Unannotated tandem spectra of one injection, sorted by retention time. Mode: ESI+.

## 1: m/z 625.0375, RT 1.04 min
(393.971,31)
(413.977,18)
(455.989,23)
(475.993,27)
(477.991,55)
(540.006,129)
(541.006,18)
(558.017,41)
(622.029,1000)
(623.032,195)

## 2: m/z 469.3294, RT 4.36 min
(123.043,65)
(157.018,105)
(181.082,153)
(189.043,87)
(209.076,78)
(223.098,122)
(237.109,135)
(311.145,67)
(329.172,106)
(469.330,1000)

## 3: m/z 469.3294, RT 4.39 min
(123.041,69)
(123.084,74)
(197.080,99)
(209.079,126)
(237.113,135)
(255.121,81)
(267.125,72)
(329.171,136)
(330.186,82)
(469.328,1000)

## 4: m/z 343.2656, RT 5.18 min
(77.005,98)
(95.017,167)
(95.086,94)
(117.038,88)
(123.041,90)
(123.079,115)
(157.019,88)
(183.177,133)
(240.233,1000)
(241.237,165)

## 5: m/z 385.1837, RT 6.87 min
(121.062,175)
(123.042,188)
(167.056,108)
(183.059,99)
(207.034,237)
(223.064,270)
(225.043,1000)
(255.118,105)
(281.052,98)
(299.062,235)

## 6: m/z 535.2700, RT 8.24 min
(123.042,117)
(123.080,36)
(137.057,39)
(181.083,54)
(193.084,40)
(197.080,69)
(255.119,76)
(476.256,69)
(507.281,40)
(535.270,1000)

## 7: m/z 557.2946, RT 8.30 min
(123.041,549)
(181.084,477)
(197.078,312)
(223.064,511)
(237.109,351)
(285.010,536)
(299.062,1000)
(300.063,516)
(355.070,827)
(357.069,306)

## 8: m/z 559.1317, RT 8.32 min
(123.041,153)
(181.085,166)
(195.099,87)
(209.081,59)
(223.094,92)
(237.108,56)
(255.120,63)
(269.136,61)
(557.410,55)
(559.130,1000)

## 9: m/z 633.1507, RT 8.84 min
(123.042,136)
(137.059,130)
(181.082,104)
(195.099,89)
(197.077,94)
(255.122,112)
(295.156,74)
(313.164,78)
(329.160,202)
(633.151,1000)

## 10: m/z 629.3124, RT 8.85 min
(123.042,418)
(137.057,356)
(181.085,360)
(197.078,387)
(223.066,572)
(285.009,458)
(299.062,459)
(329.157,385)
(355.070,1000)
(356.069,542)

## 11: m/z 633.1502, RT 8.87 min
(123.041,94)
(137.058,66)
(181.084,68)
(197.076,61)
(255.122,95)
(295.154,51)
(329.155,124)
(357.070,53)
(631.335,50)
(633.150,1000)

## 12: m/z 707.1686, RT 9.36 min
(123.042,98)
(137.057,69)
(181.083,37)
(193.083,38)
(197.080,34)
(237.111,51)
(255.123,38)
(329.158,70)
(431.089,34)
(707.168,1000)

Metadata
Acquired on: maXis
This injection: run type: blank; method: C18 UHPLC, Bruker maXis QTOF, positive mode
Data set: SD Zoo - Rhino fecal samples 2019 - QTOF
